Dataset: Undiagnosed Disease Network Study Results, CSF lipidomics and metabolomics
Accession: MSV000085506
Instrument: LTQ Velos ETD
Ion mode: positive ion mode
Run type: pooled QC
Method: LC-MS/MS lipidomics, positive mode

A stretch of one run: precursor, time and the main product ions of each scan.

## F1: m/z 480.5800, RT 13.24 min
#m/z;intensidad
120.081;1252
121.087;7852
163.075;320
180.102;443
181.108;10000

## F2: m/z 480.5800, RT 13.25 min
#m/z;intensidad
120.064;597
121.073;2451
180.161;510
181.102;10000
419.701;660
462.353;595

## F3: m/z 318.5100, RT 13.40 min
#m/z;intensidad
94.112;2585
95.114;9595
110.126;1792
111.151;10000
118.149;1465
143.177;5117
150.167;1053
156.165;1073
191.185;3240
197.207;1231
208.899;2283
221.007;908
222.199;1379
224.108;1343
231.061;1273
232.890;1653
237.008;892
255.300;3428
257.989;2798
259.096;2427
260.236;3975
263.168;2749
276.810;2258
278.875;1810
286.308;2030
300.351;7261
301.307;3677
309.926;1181

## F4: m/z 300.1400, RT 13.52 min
#m/z;intensidad
80.983;466
99.116;372
107.952;1366
157.092;436
167.930;498
186.192;926
200.102;962
202.155;581
212.078;622
216.164;1066
223.152;445
225.107;1085
226.179;603
227.039;495
240.240;6923
241.105;4860
242.062;692
245.193;760
255.201;1745
257.080;395
260.126;1022
265.145;1501
267.082;1127
270.015;639
277.161;508
281.331;2125
282.256;5890
283.217;10000

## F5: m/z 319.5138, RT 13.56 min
#m/z;intensidad
261.081;236
263.045;10000
264.128;1127
301.197;640

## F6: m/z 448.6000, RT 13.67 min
#m/z;intensidad
147.124;10000
148.127;3931

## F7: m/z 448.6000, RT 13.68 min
#m/z;intensidad
133.067;203
141.152;963
142.172;443
147.117;10000
148.095;3987
180.212;228
181.103;398
195.110;397
289.104;779
290.198;1234
308.288;552
342.284;267
386.270;425
389.212;612
392.260;217
415.511;4307
430.512;1476
431.335;369
439.906;201

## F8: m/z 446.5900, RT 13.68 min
#m/z;intensidad
120.081;2581
146.118;456
147.124;10000
180.102;4614

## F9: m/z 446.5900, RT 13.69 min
#m/z;intensidad
120.041;1396
147.102;10000
148.168;212
180.077;9829
361.005;293
385.421;589
391.231;375
415.401;409
429.458;206
430.208;257

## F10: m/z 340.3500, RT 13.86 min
#m/z;intensidad
97.112;402
109.131;217
111.128;396
114.130;251
125.099;234
135.175;240
136.158;209
149.129;304
156.147;217
171.163;265
184.175;205
185.195;300
199.249;368
208.223;206
212.239;291
227.231;483
256.320;278
269.271;473
283.341;352
284.286;222
304.340;5562
305.331;4082
322.371;10000
323.335;7432
340.351;4492

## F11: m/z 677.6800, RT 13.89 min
#m/z;intensidad
321.323;274
322.334;343
323.269;223
338.334;4651
339.323;10000
340.314;4690

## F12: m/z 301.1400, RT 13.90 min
#m/z;intensidad
171.184;1497
189.203;1538
203.189;483
211.170;680
217.012;1113
240.205;10000
245.095;1927
259.256;760
269.286;1819
283.179;2924
284.084;1685

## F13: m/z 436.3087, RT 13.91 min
#m/z;intensidad
98.975;371
376.289;10000
394.299;1515
436.310;8423

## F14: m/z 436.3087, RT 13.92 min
#m/z;intensidad
376.294;10000
394.232;299

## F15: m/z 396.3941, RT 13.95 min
#m/z;intensidad
101.852;1017
105.033;1832
157.991;2189
160.006;6465
172.006;8376
174.022;2534
186.022;10000
188.037;1894
190.018;1658
197.063;1507
200.038;6333
204.031;1176
214.053;2404
223.053;1083
225.096;1092
228.069;1381
240.979;1546
242.084;2466
256.100;2473
266.958;1143
270.114;1290
279.734;1029
282.112;950
284.133;1751
298.146;2613
360.310;8214
378.321;6928
379.325;1269

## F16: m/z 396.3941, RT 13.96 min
#m/z;intensidad
158.114;1446
171.980;5087
186.069;4736
188.071;1470
200.028;1840
214.034;1848
228.078;3278
242.109;3400
244.161;1660
255.966;4733
270.144;3136
279.041;2151
284.182;7025
293.218;1430
296.251;1629
298.108;8184
311.073;2909
312.198;3844
326.153;1854
336.138;1949
340.329;2849
341.127;1557
354.222;5409
360.184;10000
361.254;4105
376.328;2175
378.285;8113
379.429;6903

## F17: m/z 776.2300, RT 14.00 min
#m/z;intensidad
355.094;207
371.171;315
429.095;222
437.304;291
438.328;482
439.251;10000
503.100;429
691.156;523
716.289;356
718.367;270
740.426;320
741.281;803
758.584;7612
759.561;1077

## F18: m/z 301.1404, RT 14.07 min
#m/z;intensidad
189.223;620
227.262;654
240.247;10000
241.121;1842
243.042;849
245.070;2243
257.145;827
264.715;993
269.086;487
283.280;6509
284.187;822

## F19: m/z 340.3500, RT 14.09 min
#m/z;intensidad
185.164;223
228.288;242
255.132;347
256.284;360
269.332;285
270.308;252
284.240;271
304.320;548
305.321;4299
322.333;942
323.346;10000

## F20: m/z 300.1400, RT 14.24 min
#m/z;intensidad
72.093;724
81.086;671
123.094;634
127.929;647
138.104;363
155.184;427
199.098;1499
200.168;1032
205.220;401
206.228;875
215.077;898
221.868;295
223.127;435
225.236;1683
238.063;1283
239.959;4011
240.868;4836
243.214;1708
245.104;1285
255.031;347
255.896;494
258.208;694
259.307;778
261.990;553
263.291;683
265.131;1346
282.189;6383
283.198;10000

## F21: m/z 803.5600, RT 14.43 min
#m/z;intensidad
203.182;500
204.124;497
219.147;10000
220.149;7871
221.119;2155
560.814;301
561.621;254
562.294;300
674.466;225
728.584;246
729.652;566
730.553;1455
784.794;953
785.834;2007
786.595;6343

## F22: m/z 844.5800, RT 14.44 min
#m/z;intensidad
300.869;1541
307.175;1526
308.341;1578
377.096;1084
460.497;1327
493.319;2300
563.723;925
582.016;939
606.633;1050
626.180;5801
676.562;1395
727.206;1235
742.957;1097
745.679;1570
756.597;1003
759.361;3743
776.258;2024
784.792;2167
786.194;1409
787.367;3833
788.485;10000
798.690;1222
800.429;3547
805.161;1128
805.875;2905
809.051;1943
812.369;2448
826.451;1949

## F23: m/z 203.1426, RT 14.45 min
#m/z;intensidad
78.960;286
123.081;2290
130.016;203
133.143;2551
143.038;435
146.030;818
149.183;327
157.079;1676
159.165;969
161.110;10000
170.183;561
175.142;9790
175.937;307
185.141;4426
187.217;1838
188.217;1429

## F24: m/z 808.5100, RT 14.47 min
#m/z;intensidad
152.007;771
153.011;81
219.174;404
220.178;294
221.181;54
241.157;376
242.160;272
370.174;1332
371.177;1411
372.180;494
588.341;297
589.345;991
590.347;965
808.515;10000

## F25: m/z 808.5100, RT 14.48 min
#m/z;intensidad
241.137;287
242.234;195
370.171;1537
371.164;1447
372.165;496
588.351;1165
589.379;3547
590.339;2676
808.519;10000

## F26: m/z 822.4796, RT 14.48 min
#m/z;intensidad
386.214;427
518.305;356
548.240;659
604.292;4998
766.417;10000

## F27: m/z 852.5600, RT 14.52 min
#m/z;intensidad
173.183;426
275.334;376
408.257;413
415.812;412
505.230;635
506.238;1572
507.125;511
572.447;461
634.369;2595
635.207;454
652.450;572
765.634;882
767.345;866
768.151;1060
778.319;698
782.863;594
792.172;470
793.711;1110
794.714;1682
795.406;417
808.488;1267
815.936;455
817.510;511
833.472;836
834.457;2637
835.471;2043
836.079;558
852.565;10000

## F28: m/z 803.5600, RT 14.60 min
#m/z;intensidad
203.192;468
204.232;327
219.161;10000
220.141;6416
221.154;1598
560.093;209
561.244;454
562.347;287
729.324;383
730.459;1505
784.529;550
785.663;1774
786.519;7075

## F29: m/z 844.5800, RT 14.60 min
#m/z;intensidad
401.134;949
425.294;1546
537.401;992
582.053;5220
586.384;1305
626.167;3802
640.839;1558
644.139;2915
661.478;1406
666.242;1404
676.117;1491
708.214;3590
726.943;1760
727.911;1190
732.496;8064
759.331;6070
760.220;4029
768.242;1584
776.385;2970
782.198;1617
786.398;2970
787.226;3014
788.374;10000
800.656;3506
811.782;2076
826.059;1392
826.974;2522
842.087;1122

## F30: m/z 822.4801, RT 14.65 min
#m/z;intensidad
257.117;358
370.160;751
386.194;1391
518.344;574
548.295;242
588.249;660
604.302;10000
762.338;210
766.498;5983
794.505;2969
805.660;219

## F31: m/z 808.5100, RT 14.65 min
#m/z;intensidad
152.007;477
153.011;51
219.174;260
220.177;174
241.156;245
242.160;164
370.173;957
371.177;1035
372.179;381
588.341;194
589.344;747
590.347;799
808.514;10000

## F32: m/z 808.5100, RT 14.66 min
#m/z;intensidad
241.085;206
242.114;160
243.211;61
370.119;1198
371.113;1292
372.139;515
588.320;652
589.355;2427
590.309;2756
723.101;59
752.333;440
808.515;10000

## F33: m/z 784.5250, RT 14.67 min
#m/z;intensidad
184.105;1961
219.257;1394
220.198;1345
347.204;1281
436.279;2090
437.378;2086
466.032;1225
565.631;1551
566.347;2207
666.079;1305
668.394;1167
669.280;1194
672.742;1208
691.273;1240
699.152;7897
700.146;5237
702.912;2673
711.021;1091
724.374;4362
725.047;2195
726.179;4376
727.141;1546
728.422;2427
748.484;1627
766.440;6248
767.499;10000
768.115;1379
769.539;1759

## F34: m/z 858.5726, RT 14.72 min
#m/z;intensidad
422.159;1145
604.338;1079
640.285;10000
680.833;1758
698.595;1335
707.577;998
721.798;1024
742.413;1882
749.032;1019
773.145;8180
774.021;2941
776.699;2173
795.284;1357
798.395;1759
799.049;1182
800.085;5507
801.118;1863
802.379;1376
814.096;1254
815.039;1476
816.727;1107
822.493;5370
826.746;1271
833.122;1257
838.379;1133
840.047;4313
840.868;1018
843.892;940

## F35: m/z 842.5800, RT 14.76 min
#m/z;intensidad
410.209;1565
431.872;1744
489.587;1887
492.507;2266
507.153;1094
522.657;1246
589.491;1291
642.508;1919
645.863;1624
655.441;1277
665.401;1749
698.857;1491
725.920;965
757.326;8111
758.166;3376
761.261;1786
779.205;4951
780.365;1351
782.823;3535
784.493;10000
786.716;2470
806.782;4131
813.641;1353
815.014;1369
820.846;1142
824.385;9114
825.248;3440
835.800;1007

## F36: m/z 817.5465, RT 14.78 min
#m/z;intensidad
179.007;495
203.096;575
219.133;10000
235.067;308
520.217;399
576.139;723
632.195;831
687.652;343
688.337;2147
741.789;207
742.801;406
744.246;6665

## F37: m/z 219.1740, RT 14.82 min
#m/z;intensidad
79.058;254
82.047;998
108.097;1702
115.056;814
121.159;459
123.124;3408
125.108;482
130.915;632
135.046;1595
145.124;1083
146.896;433
149.179;1001
158.942;7847
160.040;1971
161.167;462
162.203;636
163.162;2646
173.183;395
176.029;808
177.057;1903
178.122;1425
201.185;6250
203.181;10000
204.259;519

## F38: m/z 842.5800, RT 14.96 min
#m/z;intensidad
286.951;475
311.227;519
430.327;2267
435.354;660
469.462;590
479.312;1911
480.266;1321
533.181;10000
662.782;521
664.959;468
675.931;756
724.327;648
727.135;924
757.526;4684
758.384;1052
765.897;462
773.676;481
782.377;1417
783.346;1307
784.553;3476
785.335;1312
797.721;570
799.118;742
806.911;1382
817.230;828
824.454;2346
825.370;2287
833.318;977

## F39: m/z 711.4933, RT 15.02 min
#m/z;intensidad
99.972;1114
119.086;7110
121.842;995
194.030;1006
203.811;1099
217.785;1048
233.970;1014
248.047;1222
269.976;1089
336.210;3381
337.208;1244
343.837;1088
440.135;1217
603.468;1117
711.486;10000

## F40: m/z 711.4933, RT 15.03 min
#m/z;intensidad
376.386;367
392.884;493
467.240;477
567.777;328
583.484;331
591.969;361
597.506;413
599.418;327
626.115;1310
627.033;2720
630.010;371
649.141;306
651.326;663
652.288;781
653.268;3506
654.096;881
658.126;345
666.975;618
667.921;428
669.158;427
674.037;326
675.599;498
679.662;508
686.132;515
693.510;1720
694.716;456
702.983;1228
711.490;10000

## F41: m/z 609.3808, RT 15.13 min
#m/z;intensidad
271.254;313
363.233;1798
400.731;354
419.206;8975
459.184;479
460.358;266
472.421;292
475.259;10000
476.270;258
496.348;288
503.836;290
507.164;594
512.595;257
524.635;292
527.443;253
549.180;2104
550.179;634
551.350;1039
552.455;672
553.350;3020
559.339;307
564.545;378
572.549;335
573.566;797
579.506;264
590.688;579
591.593;1481
592.543;1270

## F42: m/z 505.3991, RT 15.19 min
#m/z;intensidad
253.076;671
277.203;1162
280.982;1050
283.103;792
311.291;1582
349.129;952
370.156;872
372.086;564
376.201;861
385.223;1384
387.142;1399
403.921;801
415.254;619
442.283;916
443.756;575
445.219;2455
447.285;1478
448.287;541
449.354;717
468.077;518
469.264;1238
473.450;2113
479.750;743
486.893;2852
488.140;10000
488.902;559
496.768;4177
505.395;6357

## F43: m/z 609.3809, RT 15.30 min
#m/z;intensidad
363.210;1344
419.286;2717
463.402;836
469.336;958
470.400;1376
475.350;1423
489.227;1059
509.733;1038
514.952;825
524.044;2769
524.803;1925
546.795;781
549.081;5898
549.892;1092
551.121;3096
552.239;1572
553.392;2039
566.753;1125
572.800;1715
573.544;837
574.168;1326
590.504;3840
591.582;4578
592.539;5752
597.448;885
600.187;1119
601.068;845
609.372;10000

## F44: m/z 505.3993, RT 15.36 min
#m/z;intensidad
109.136;1411
137.095;2222
247.254;957
272.324;916
277.071;941
285.184;2285
301.085;1605
304.175;2073
338.799;1537
365.184;1291
385.061;1586
386.958;1211
408.685;994
418.110;964
422.968;1436
431.189;927
433.189;1176
439.118;978
445.434;7611
447.042;3953
469.382;3752
470.527;1692
478.979;1223
487.291;7640
488.527;8931
495.002;1743
496.921;10000
497.540;2498

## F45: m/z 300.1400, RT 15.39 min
#m/z;intensidad
144.994;357
167.896;485
169.198;728
180.023;352
200.074;379
204.116;676
214.957;535
237.165;438
240.036;1153
240.982;279
242.033;727
243.233;507
245.201;405
256.226;464
258.145;1360
266.209;1059
268.130;288
273.764;277
281.287;541
282.226;5433
283.277;10000

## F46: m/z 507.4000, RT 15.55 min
#m/z;intensidad
223.174;1343
225.127;3084
243.042;1422
253.058;2719
345.169;1918
364.927;1213
367.176;1022
371.460;2096
392.018;957
395.124;4820
414.993;847
421.846;3200
422.845;2776
447.096;8692
448.239;6292
449.244;2341
449.932;1113
451.261;1165
461.446;1406
462.308;1533
463.109;1624
464.492;1499
471.368;3620
477.078;907
489.354;10000
490.277;1154
498.654;2026
499.464;1087

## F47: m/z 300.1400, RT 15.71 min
#m/z;intensidad
81.006;657
85.014;509
95.132;1460
111.898;445
123.126;420
164.815;534
168.168;1680
170.163;608
171.053;609
210.939;900
213.014;632
217.994;1080
227.116;607
236.994;662
239.876;2380
240.990;1594
243.039;1101
245.093;1384
253.252;663
254.183;730
255.003;1031
258.082;783
259.210;510
259.992;883
265.126;1054
280.314;538
282.077;4299
283.301;10000

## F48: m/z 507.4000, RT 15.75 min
#m/z;intensidad
213.084;835
224.985;2749
243.047;1663
253.131;1795
255.274;1165
271.048;1478
323.196;789
387.190;1043
395.118;3499
419.043;1146
421.968;2355
422.937;3184
425.191;2415
447.164;6462
448.420;5528
449.403;3649
450.333;1407
451.376;1294
462.352;945
464.339;1281
465.324;1101
471.361;3430
472.224;1028
477.382;1405
489.402;10000
490.453;2353
495.412;1283
498.949;6157

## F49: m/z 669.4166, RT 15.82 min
#m/z;intensidad
223.115;291
307.710;283
311.273;253
315.250;231
351.205;457
371.289;231
421.356;491
455.656;469
460.935;371
486.176;461
505.344;407
553.974;515
583.200;256
584.181;968
584.943;404
606.410;450
608.955;379
611.276;10000
612.154;512
613.063;305
615.393;296
623.530;619
631.277;249
633.507;829
651.124;382
652.005;1052
660.621;573
667.283;333

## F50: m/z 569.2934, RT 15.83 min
#m/z;intensidad
401.107;1837
457.169;10000
513.232;1486

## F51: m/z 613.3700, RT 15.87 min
#m/z;intensidad
444.181;883
445.184;1076
499.241;525
500.244;4824
501.246;10000
556.306;528
557.310;2605
613.372;222
